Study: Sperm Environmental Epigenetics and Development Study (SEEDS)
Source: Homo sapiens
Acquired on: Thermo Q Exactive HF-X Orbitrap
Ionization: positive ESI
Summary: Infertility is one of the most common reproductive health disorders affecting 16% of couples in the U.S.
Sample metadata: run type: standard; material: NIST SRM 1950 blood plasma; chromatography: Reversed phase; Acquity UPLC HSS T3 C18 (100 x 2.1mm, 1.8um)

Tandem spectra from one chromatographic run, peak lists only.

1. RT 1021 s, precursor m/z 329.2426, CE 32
> 50 %: 329.242 | 4–15 %: 98.984 | ≤ 4 %: 255.113 297.123 174.993 227.119 314.121 254.104 282.934 269.130

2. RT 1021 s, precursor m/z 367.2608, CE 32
> 50 %: 367.255 | ≤ 4 %: 335.170 308.267 338.926 81.069 320.922 67.054 95.085

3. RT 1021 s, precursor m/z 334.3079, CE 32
> 50 %: 334.312 | 15–50 %: 271.966 | 4–15 %: 219.867 218.887 221.883 80.948 203.871 200.879 303.142 302.803

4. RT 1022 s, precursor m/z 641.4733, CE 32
> 50 %: 361.232 641.472 | ≤ 4 %: 325.212

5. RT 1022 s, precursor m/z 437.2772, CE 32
> 50 %: 359.211 341.199 | 15–50 %: 377.217 174.989 173.011 158.995 189.006 170.996 145.016 373.221

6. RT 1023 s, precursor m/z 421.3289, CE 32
> 50 %: 421.329 | ≤ 4 %: 80.948 284.288 321.246 389.164

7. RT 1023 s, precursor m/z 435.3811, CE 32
> 50 %: 435.382 | 4–15 %: 417.369 | ≤ 4 %: 400.024 229.266 70.925

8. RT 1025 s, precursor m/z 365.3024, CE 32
> 50 %: 336.932 218.868 | 15–50 %: 363.197 202.873 220.884 365.302 318.920 | 4–15 %: 337.935 80.948 219.872

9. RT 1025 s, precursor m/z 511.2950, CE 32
> 50 %: 511.292 | ≤ 4 %: 455.189 343.056 399.126 184.951 104.107 302.819 479.233 405.161 249.019

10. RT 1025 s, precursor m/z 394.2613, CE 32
> 50 %: 184.027 394.262 188.022 174.006 170.011 198.043 158.011 | 15–50 %: 202.037 172.027 296.152

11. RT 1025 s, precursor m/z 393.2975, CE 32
> 50 %: 393.303 | ≤ 4 %: 174.007 184.028 170.011 99.063 281.177 188.022 52.007 145.017

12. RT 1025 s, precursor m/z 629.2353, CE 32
> 50 %: 331.103 | 15–50 %: 343.103 | 4–15 %: 629.230 | ≤ 4 %: 299.111

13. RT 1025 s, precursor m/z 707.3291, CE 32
> 50 %: 403.186 | 15–50 %: 492.212 373.139 | 4–15 %: 388.163 524.242 184.074 194.082 | ≤ 4 %: 611.254

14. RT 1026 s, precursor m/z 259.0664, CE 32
> 50 %: 245.051 215.040 | 15–50 %: 185.030 | 4–15 %: 197.028 219.876 167.020 218.869 227.050 201.025 201.866

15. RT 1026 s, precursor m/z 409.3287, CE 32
> 50 %: 409.329

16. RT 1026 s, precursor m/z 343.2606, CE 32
> 50 %: 343.264 | 15–50 %: 284.266 | 4–15 %: 283.261 | ≤ 4 %: 240.236 294.962 184.076 329.183 80.948 284.337 200.880

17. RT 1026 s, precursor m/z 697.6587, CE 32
> 50 %: 184.073 262.104 | 15–50 %: 360.320 80.948 90.037 458.208

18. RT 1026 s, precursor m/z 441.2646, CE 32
> 50 %: 315.156 | 15–50 %: 171.006 | 4–15 %: 189.017 413.269 385.241 367.232

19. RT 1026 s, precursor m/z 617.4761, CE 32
> 50 %: 617.475 | 15–50 %: 337.236 | 4–15 %: 299.137 | ≤ 4 %: 319.229 297.123 339.256 286.132 335.225 80.948 584.253

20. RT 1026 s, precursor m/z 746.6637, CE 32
> 50 %: 184.074 409.328 | 15–50 %: 80.947 410.270 53.964

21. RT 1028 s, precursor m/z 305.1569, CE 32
> 50 %: 305.158 | 15–50 %: 220.884 218.868 202.873 | 4–15 %: 201.866 219.874 290.963 67.935 203.880 234.901

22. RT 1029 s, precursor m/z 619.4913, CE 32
> 50 %: 619.491 | 15–50 %: 339.251 | ≤ 4 %: 337.235

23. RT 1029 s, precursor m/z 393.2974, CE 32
> 50 %: 80.948 281.172 215.834 353.179 | 15–50 %: 119.085

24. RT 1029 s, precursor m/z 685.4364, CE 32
> 50 %: 685.434 | ≤ 4 %: 184.074 89.060 317.213 80.948 133.086

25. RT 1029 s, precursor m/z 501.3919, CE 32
> 50 %: 501.390 | 4–15 %: 80.948 90.977 82.945 302.787 | ≤ 4 %: 455.904 54.072

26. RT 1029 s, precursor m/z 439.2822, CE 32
> 50 %: 439.281 | 4–15 %: 315.157 | ≤ 4 %: 80.948 95.085 302.796 313.140 107.086 410.759 137.133 184.910

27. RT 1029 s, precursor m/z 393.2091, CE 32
> 50 %: 393.206 | ≤ 4 %: 80.948 333.274 267.978 90.977 149.060 280.229 280.987 161.058 216.840

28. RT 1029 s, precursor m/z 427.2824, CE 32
> 50 %: 427.279 | 4–15 %: 80.948 | ≤ 4 %: 122.898 149.972

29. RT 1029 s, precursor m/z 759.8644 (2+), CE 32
> 50 %: 598.890 184.074 | 15–50 %: 439.916 599.894 757.857 596.903 | 4–15 %: 405.872 584.897 453.930 397.904

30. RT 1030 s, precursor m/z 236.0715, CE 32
> 50 %: 107.962 174.006 | 15–50 %: 176.022 125.972 130.943 189.957 80.948 207.967 83.930 106.964

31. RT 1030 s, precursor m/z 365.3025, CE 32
> 50 %: 365.303 336.931 184.073 | 15–50 %: 218.868 356.722 202.874 220.884 | 4–15 %: 318.922 86.097 337.932

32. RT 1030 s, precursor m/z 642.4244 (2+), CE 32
> 50 %: 642.423 | 4–15 %: 1261.860 1262.868 361.232 | ≤ 4 %: 138.055 362.233 356.058 160.592 299.138 89.059

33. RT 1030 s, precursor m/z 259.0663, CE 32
> 50 %: 245.050 215.040 | 15–50 %: 185.030 219.876 | 4–15 %: 197.030 218.868 227.050 167.020 183.016 201.025

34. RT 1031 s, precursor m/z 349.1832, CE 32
> 50 %: 349.183 | 4–15 %: 272.982 320.961 | ≤ 4 %: 302.947 200.878 216.874 218.890 139.016 80.948 216.099

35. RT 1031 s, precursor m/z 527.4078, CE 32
> 50 %: 527.409 | 4–15 %: 401.265 | ≤ 4 %: 80.948 58.597 58.603 127.311 61.587

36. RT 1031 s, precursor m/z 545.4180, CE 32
> 50 %: 545.419 | 4–15 %: 321.243 295.226 | ≤ 4 %: 273.185 265.178 260.927 81.071 159.193 247.168 302.816

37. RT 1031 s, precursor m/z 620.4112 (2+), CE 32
> 50 %: 339.250 | 15–50 %: 1217.842 340.255 1218.813 | 4–15 %: 339.342 89.059 | ≤ 4 %: 155.112 133.086 155.089 477.996

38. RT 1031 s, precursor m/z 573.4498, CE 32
> 50 %: 573.452 | 4–15 %: 555.441 355.226 89.059 473.368 | ≤ 4 %: 355.724 184.073 295.225 195.102 95.085

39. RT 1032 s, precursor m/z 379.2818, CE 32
> 50 %: 113.022 350.411

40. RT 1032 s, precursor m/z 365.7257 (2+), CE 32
> 50 %: 184.074 356.721 | 15–50 %: 336.930 307.263 357.224 | 4–15 %: 218.867 86.096 337.928 259.000 356.224

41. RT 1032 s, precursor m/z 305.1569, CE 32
> 50 %: 305.158 | 15–50 %: 220.884 218.868 202.874 | 4–15 %: 219.875 290.962 201.866 67.935 203.881 234.899

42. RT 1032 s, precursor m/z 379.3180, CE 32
> 50 %: 113.022 347.178 80.948 | 15–50 %: 300.801 302.818 161.000

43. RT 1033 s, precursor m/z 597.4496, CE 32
> 50 %: 597.449 | ≤ 4 %: 319.226 184.075 137.060 302.793 317.213 80.948 195.101 87.013 312.723

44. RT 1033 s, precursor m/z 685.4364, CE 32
> 50 %: 685.434 | 4–15 %: 184.073 | ≤ 4 %: 317.208 67.068

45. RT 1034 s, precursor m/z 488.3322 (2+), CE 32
> 50 %: 488.332 | 15–50 %: 953.678 | 4–15 %: 954.681 80.948 | ≤ 4 %: 450.603 470.416 321.896 295.585 542.402 186.003

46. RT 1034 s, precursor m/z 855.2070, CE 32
> 50 %: 855.197 | 15–50 %: 184.074 | 4–15 %: 74.838 440.058 161.448 111.646

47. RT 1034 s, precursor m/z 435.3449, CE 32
> 50 %: 435.347 | 4–15 %: 90.977 64.895 245.202

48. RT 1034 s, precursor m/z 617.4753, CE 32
> 50 %: 617.474 | 15–50 %: 337.234 | 4–15 %: 104.107 319.228 80.948 | ≤ 4 %: 82.945 339.247 104.862 76.021

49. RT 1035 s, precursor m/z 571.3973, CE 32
> 50 %: 571.398 | ≤ 4 %: 203.053 321.236 142.836

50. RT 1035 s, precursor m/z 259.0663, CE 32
> 50 %: 245.051 215.040 | 15–50 %: 185.030 | 4–15 %: 197.030 219.875 218.868 167.019 227.051 201.025 183.014

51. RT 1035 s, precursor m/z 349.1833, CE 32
> 50 %: 349.183 | 4–15 %: 272.982 320.963 | ≤ 4 %: 302.946 200.880 218.888 216.874 80.948 139.014 196.974

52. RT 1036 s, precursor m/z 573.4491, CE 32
> 50 %: 573.449 | 4–15 %: 321.242 293.210 555.447 295.225 | ≤ 4 %: 80.948 302.818 473.368 165.144

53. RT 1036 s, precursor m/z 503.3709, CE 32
> 50 %: 80.949 299.064 349.131 167.056 485.390 | 15–50 %: 149.046 102.922

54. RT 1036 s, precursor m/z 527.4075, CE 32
> 50 %: 527.409 | 4–15 %: 80.948 | ≤ 4 %: 82.945 144.891 71.087

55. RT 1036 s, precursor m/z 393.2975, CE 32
> 50 %: 80.948 266.964

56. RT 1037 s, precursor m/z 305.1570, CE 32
> 50 %: 305.158 | 15–50 %: 220.884 218.868 202.873 | 4–15 %: 219.875 290.962 201.865 67.935 203.880 234.901

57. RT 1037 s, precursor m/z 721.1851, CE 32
> 50 %: 184.073 | 15–50 %: 538.456 721.179 662.451 86.097 417.167 | 4–15 %: 146.981 492.204 265.229 80.949

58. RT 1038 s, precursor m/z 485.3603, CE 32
> 50 %: 485.366 | 4–15 %: 80.948 313.960 | ≤ 4 %: 53.926 74.904 219.069 269.971

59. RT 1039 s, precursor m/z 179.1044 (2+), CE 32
> 50 %: 132.980 104.985 | 15–50 %: 132.958 102.969 163.001 145.966 150.992 134.995 146.974 116.964

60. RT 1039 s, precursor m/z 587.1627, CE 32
> 50 %: 587.164 | 4–15 %: 299.143 300.144 80.948
